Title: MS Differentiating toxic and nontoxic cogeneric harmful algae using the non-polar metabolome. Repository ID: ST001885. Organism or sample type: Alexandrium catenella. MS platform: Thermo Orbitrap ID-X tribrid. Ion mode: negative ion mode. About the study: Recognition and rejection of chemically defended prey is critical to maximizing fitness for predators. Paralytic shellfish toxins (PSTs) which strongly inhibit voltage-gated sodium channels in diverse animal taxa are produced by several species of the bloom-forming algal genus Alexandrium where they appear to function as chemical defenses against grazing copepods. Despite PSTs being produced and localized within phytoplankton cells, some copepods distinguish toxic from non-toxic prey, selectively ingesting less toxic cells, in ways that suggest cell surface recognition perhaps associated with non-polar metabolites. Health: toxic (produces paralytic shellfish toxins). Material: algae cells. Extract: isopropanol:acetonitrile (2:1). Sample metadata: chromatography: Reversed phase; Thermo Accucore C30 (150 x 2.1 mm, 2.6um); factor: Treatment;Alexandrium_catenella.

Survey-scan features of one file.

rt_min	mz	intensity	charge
0.05	336.859	3.5e5	-
0.11	221.843	8.8e4	-
0.13	215.869	1.9e5	-
0.13	225.897	1.1e5	-
0.14	207.837	1.8e5	-
0.14	217.866	1.4e5	-
0.14	219.846	1.2e5	-
0.14	255.823	1.2e5	-
0.14	349.944	8.8e4	-
0.15	205.840	1.7e5	-
0.15	257.820	9.1e4	-
0.32	170.833	1.5e5	-
0.65	173.926	1.6e5	-
0.66	212.911	1.8e5	-
0.68	339.916	3.4e5	-
0.68	341.913	3.3e5	-
0.68	163.897	2.4e5	-
0.69	157.863	5.2e5	-
0.69	257.820	5.1e5	-
0.69	163.840	3.7e5	-
0.69	209.834	3.3e5	-
0.69	154.869	3.2e5	-
0.69	156.866	2.5e5	-
0.69	259.817	1.9e5	-
0.69	299.866	1.6e5	-
0.69	297.869	1.6e5	-
0.69	167.834	1.6e5	-
0.69	231.885	1.2e5	-
0.69	221.843	1.1e5	-
0.69	159.860	1.1e5	-
0.69	215.869	9.8e4	-
0.70	158.847	3.6e5	-
0.70	170.833	2.9e5	-
0.70	168.836	1.5e5	-
0.70	320.887	1.2e5	-
0.70	204.792	8.8e4	-
0.71	436.126	1.9e5	-
0.71	196.911	1.6e5	-
0.71	168.038	1.5e5	-
0.71	209.949	1.1e5	-
0.71	166.026	1.1e5	-
0.71	516.084	1.1e5	-
0.71	595.260	9.9e4	-
0.72	340.946	4.6e5	1
0.72	330.917	4.4e5	1
0.72	215.033	3.9e5	-
0.72	310.070	3.4e5	-
0.72	454.927	2.4e5	-
0.72	326.920	1.6e5	-
0.72	939.642	1.6e5	-
0.72	351.104	1.0e5	-
0.72	294.953	1.0e5	-
0.73	380.905	3.8e5	-
0.73	165.940	3.5e5	-
0.73	269.892	3.4e5	1
0.73	167.002	3.2e5	-
0.73	290.957	1.7e5	-
0.73	321.889	1.4e5	-
0.73	1187.505	1.4e5	-
0.73	351.075	1.3e5	-
0.73	224.966	1.3e5	-
0.73	162.842	8.9e4	-
0.73	559.878	8.7e4	-
0.73	496.823	8.5e4	-
0.74	369.879	4.9e5	-
0.74	312.857	3.2e5	-
0.74	232.998	2.5e5	-
0.74	494.826	2.0e5	-
0.74	316.891	1.5e5	-
0.74	159.905	1.4e5	-
0.74	336.949	1.3e5	-
0.74	276.893	1.2e5	-
0.74	585.231	1.1e5	-
0.74	538.822	1.0e5	-
0.74	324.823	1.0e5	-
0.74	362.844	9.7e4	-
0.74	175.969	9.0e4	-
0.74	522.915	8.8e4	-
0.74	220.932	8.8e4	-
0.75	322.886	3.9e5	-
0.75	470.834	3.5e5	-
0.75	289.949	3.2e5	-
0.75	356.852	3.1e5	-
0.75	434.869	3.0e5	1
0.75	474.828	3.0e5	1
0.75	233.845	2.8e5	-
0.75	206.908	2.4e5	-
0.75	596.839	2.0e5	1
0.75	152.973	1.9e5	-
0.75	494.886	1.9e5	1
0.75	298.849	1.9e5	-
0.75	274.896	1.8e5	-
0.75	314.854	1.8e5	-
0.75	348.821	1.7e5	1
0.75	226.809	1.6e5	-
0.75	346.824	1.6e5	-
0.75	530.790	1.5e5	-
0.75	163.002	1.5e5	-
0.75	594.842	1.5e5	1
0.75	492.829	1.3e5	-
0.75	548.851	1.2e5	-
0.75	410.074	1.1e5	-
0.75	182.870	1.1e5	-
0.75	514.884	1.1e5	-
0.75	438.804	1.1e5	-
0.75	438.864	1.0e5	-
0.75	466.797	9.5e4	-
0.75	311.074	9.4e4	-
0.75	226.904	8.5e4	-
0.76	248.865	5.3e5	-
0.76	320.889	4.5e5	-
0.76	472.831	4.4e5	-
0.76	358.850	4.3e5	1
0.76	332.915	3.1e5	1
0.76	473.832	2.8e5	-
0.76	310.860	2.7e5	-
0.76	586.810	2.5e5	1
0.76	462.802	2.4e5	1
0.76	238.835	2.2e5	-
0.76	390.873	2.2e5	-
0.76	380.844	2.2e5	-
0.76	398.905	2.0e5	1
0.76	558.878	2.0e5	-
0.76	378.847	1.9e5	-
0.76	471.835	1.9e5	-
0.76	502.857	1.8e5	1
0.76	208.906	1.8e5	-
0.76	302.828	1.7e5	-
0.76	288.820	1.6e5	-
0.76	550.848	1.5e5	-
0.76	318.889	1.5e5	-
0.76	296.851	1.5e5	-
0.76	264.868	1.4e5	-
0.76	584.813	1.4e5	-
0.76	357.853	1.3e5	-
0.76	291.947	1.3e5	-
0.76	460.805	1.3e5	-
0.76	192.959	1.2e5	-
0.76	456.925	1.2e5	-
0.76	448.893	1.2e5	-
0.76	228.964	1.2e5	-
0.76	382.842	1.1e5	-
0.76	286.822	1.1e5	-
0.76	1255.669	1.1e5	-
0.76	540.819	1.1e5	-
0.76	311.861	1.1e5	-
0.76	484.797	1.1e5	-
0.76	568.907	1.0e5	-
0.76	589.809	1.0e5	-
0.76	452.121	9.6e4	-
0.76	389.877	9.4e4	-
0.76	448.832	9.2e4	-
0.76	159.905	9.1e4	-
0.76	191.922	9.0e4	-
0.76	428.835	9.0e4	-
0.76	430.056	8.8e4	-
0.76	576.782	8.7e4	-
0.77	379.908	4.5e5	-
0.77	388.876	2.2e5	-
0.77	266.865	2.1e5	-
0.77	426.838	2.1e5	-
0.77	224.812	2.0e5	-
0.77	560.875	1.8e5	1
0.77	150.947	1.7e5	-
0.77	282.919	1.7e5	-
0.77	173.436	1.7e5	-
0.77	158.909	1.5e5	-
0.77	154.970	1.4e5	-
0.77	152.944	1.4e5	-
0.77	222.815	1.3e5	-
0.77	284.925	1.3e5	-
0.77	324.883	1.3e5	-
0.77	372.873	1.2e5	-
0.77	224.907	1.2e5	-
0.77	283.915	1.1e5	-
0.77	314.794	1.1e5	-
0.77	512.886	1.1e5	-
0.77	486.855	1.1e5	-
0.77	184.868	1.0e5	-
0.77	290.817	9.8e4	-
0.77	201.951	9.6e4	-
0.77	305.903	9.2e4	-
0.78	222.969	3.1e5	-
0.78	212.940	2.6e5	-
0.78	184.927	2.5e5	-
0.78	481.864	2.5e5	-
0.78	214.937	2.1e5	-
0.78	328.917	1.5e5	-
0.78	233.928	9.7e4	-
0.78	424.840	9.7e4	-
0.78	408.934	8.9e4	-
0.78	243.099	2.9e5	-
0.78	394.079	2.0e5	-
0.78	312.067	1.3e5	-
0.78	265.039	1.1e5	-
0.78	290.950	8.5e4	-
0.79	326.065	2.5e5	-
0.79	294.039	2.3e5	-
0.79	181.017	2.1e5	-
0.79	321.038	1.8e5	-
0.79	268.096	1.0e5	-
0.79	331.115	9.4e4	-
0.79	474.036	9.0e4	-
0.80	296.078	5.1e5	-
0.80	500.921	4.2e5	1
0.80	266.044	3.6e5	-
0.80	258.062	2.9e5	-
0.80	291.065	1.6e5	-
0.80	390.934	1.2e5	-
0.80	213.964	1.1e5	-
0.80	212.006	1.1e5	-
0.80	209.944	1.0e5	-
0.80	294.075	9.4e4	-
0.80	213.044	8.8e4	-
0.81	332.150	4.8e5	-
0.81	220.098	3.8e5	-
0.81	303.101	2.7e5	-
0.81	264.052	2.6e5	-
0.81	375.121	2.0e5	-
0.81	375.158	1.9e5	-
0.81	293.080	1.9e5	-
0.81	407.112	1.8e5	-
0.81	349.106	1.8e5	-
0.81	313.062	1.6e5	-
0.81	389.119	1.6e5	-
0.81	335.108	1.5e5	-
0.81	193.916	1.4e5	-
0.81	335.127	1.2e5	-
0.81	268.041	1.2e5	-
0.81	241.917	1.1e5	-
0.81	409.127	1.1e5	-
0.81	351.121	9.9e4	-
0.81	354.096	9.8e4	-
0.81	435.099	9.5e4	-
0.82	295.119	5.3e5	1
0.82	403.153	5.3e5	-
0.82	373.142	4.8e5	1
0.82	391.153	4.1e5	-
0.82	331.009	3.9e5	-
0.82	401.137	3.9e5	-
0.82	341.124	3.6e5	-
0.82	489.190	3.3e5	-
0.82	517.186	3.0e5	-
0.82	361.142	2.9e5	-
0.82	343.116	2.8e5	-
0.82	253.109	2.7e5	-
0.82	333.111	2.6e5	-
0.82	405.088	2.5e5	-
0.82	307.096	2.5e5	-
0.82	439.153	2.5e5	-
0.82	445.164	2.4e5	-
0.82	359.126	2.4e5	-
0.82	473.195	2.4e5	-
0.82	425.159	2.3e5	-
0.82	319.095	2.3e5	-
0.82	279.124	2.3e5	-
0.82	369.111	2.2e5	-
0.82	525.167	2.1e5	-
0.82	435.143	2.0e5	-
0.82	477.146	1.9e5	-
0.82	319.132	1.8e5	-
0.82	763.310	1.8e5	-
0.82	403.117	1.8e5	-
0.82	363.145	1.8e5	-
0.82	513.123	1.7e5	-
0.82	461.132	1.7e5	-
0.82	311.046	1.7e5	-
0.82	339.145	1.6e5	-
0.82	479.143	1.6e5	-
0.82	399.122	1.6e5	-
0.82	399.158	1.5e5	-
0.82	427.153	1.5e5	-
0.82	297.869	1.5e5	-
0.82	459.161	1.5e5	-
0.82	389.155	1.4e5	-
0.82	357.111	1.4e5	-
0.82	284.134	1.4e5	-
0.82	473.159	1.4e5	-
0.82	431.184	1.4e5	-
0.82	411.098	1.4e5	-
0.82	415.117	1.4e5	-
0.82	441.132	1.3e5	-
0.82	196.011	1.3e5	-
0.82	505.186	1.3e5	-
0.82	279.064	1.3e5	-
0.82	475.130	1.3e5	-
0.82	212.057	1.3e5	-
0.82	401.174	1.2e5	-
0.82	471.143	1.2e5	-
0.82	434.195	1.2e5	-
0.82	359.163	1.2e5	-
0.82	155.071	1.1e5	-
0.82	281.103	1.1e5	-
0.82	365.101	1.1e5	-
0.82	165.056	1.1e5	-
0.82	451.130	1.1e5	-
0.82	503.170	1.0e5	-
0.83	483.180	5.3e5	1
0.83	343.131	4.4e5	-
0.83	173.030	4.2e5	-
0.83	387.158	4.2e5	-
0.83	471.180	4.1e5	1
0.83	387.121	3.7e5	-
0.83	747.315	3.5e5	1
0.83	441.169	3.3e5	-
0.83	329.012	3.2e5	-
0.83	379.116	3.2e5	-
0.83	429.169	3.1e5	-
0.83	485.196	3.0e5	-
0.83	457.164	3.0e5	-
0.83	419.148	2.9e5	-
0.83	385.142	2.8e5	-
0.83	423.143	2.7e5	-
0.83	415.138	2.6e5	-
0.83	343.139	2.6e5	-
0.83	433.164	2.6e5	-
0.83	466.186	2.5e5	-
0.83	209.834	2.4e5	-
0.83	352.995	2.3e5	-
0.83	437.114	2.3e5	-
0.83	317.116	2.3e5	-
0.83	192.067	2.1e5	-
0.83	315.100	2.1e5	-
0.83	407.148	2.1e5	-
0.83	716.474	1.9e5	-
0.83	407.085	1.9e5	-
0.83	519.157	1.7e5	-
0.83	515.170	1.7e5	-
0.83	405.169	1.7e5	-
0.83	403.134	1.7e5	-
0.83	277.085	1.6e5	-
0.83	513.104	1.6e5	-
0.83	339.077	1.6e5	-
0.83	537.149	1.6e5	-
0.83	393.155	1.6e5	-
0.83	307.119	1.6e5	-
0.83	413.137	1.6e5	-
0.83	355.140	1.5e5	-
0.83	333.134	1.5e5	-
0.83	461.159	1.5e5	-
0.83	391.116	1.4e5	-
0.83	409.187	1.4e5	-
0.83	371.171	1.4e5	-
0.83	381.113	1.4e5	-
0.83	783.292	1.4e5	-
0.83	157.863	1.4e5	-
0.83	423.098	1.4e5	-
0.83	181.087	1.4e5	-
0.83	275.069	1.3e5	-
0.83	515.206	1.3e5	-
0.83	761.331	1.3e5	-
0.83	475.211	1.3e5	-
0.83	527.165	1.2e5	-
0.83	327.100	1.2e5	-
0.83	349.142	1.2e5	-
0.83	449.182	1.2e5	-
0.83	503.206	1.2e5	-
0.83	431.166	1.2e5	-
0.83	765.326	1.1e5	-
0.83	727.333	1.1e5	-
0.83	437.159	1.1e5	-
0.83	199.098	1.1e5	-
0.83	341.116	9.9e4	-
0.83	441.109	9.8e4	-
0.83	274.961	9.5e4	-
0.83	162.842	8.8e4	-
0.84	731.320	2.9e5	1
0.84	501.191	2.9e5	-
0.84	331.095	2.7e5	-
0.84	347.150	2.5e5	-
0.84	487.175	2.3e5	-
0.84	393.132	2.3e5	-
0.84	455.148	2.2e5	-
0.84	459.135	2.2e5	-
0.84	351.145	2.2e5	-
0.84	173.435	2.2e5	-
0.84	499.175	2.0e5	-
0.84	407.129	1.9e5	-
0.84	237.114	1.8e5	-
0.84	347.126	1.8e5	-
0.84	767.297	1.7e5	-
0.84	313.129	1.7e5	-
0.84	749.329	1.7e5	-
0.84	463.148	1.7e5	-
0.84	759.360	1.6e5	-
0.84	421.164	1.6e5	-
0.84	405.150	1.6e5	-
0.84	367.140	1.5e5	-
0.84	469.201	1.5e5	-
0.84	370.151	1.5e5	-
0.84	509.172	1.5e5	-
0.84	439.111	1.5e5	-
0.84	165.022	1.4e5	-
0.84	385.106	1.4e5	-
0.84	511.107	1.4e5	-
0.84	361.106	1.4e5	-
0.84	357.155	1.4e5	-
0.84	289.085	1.3e5	-
0.84	779.305	1.3e5	-
0.84	537.168	1.3e5	-
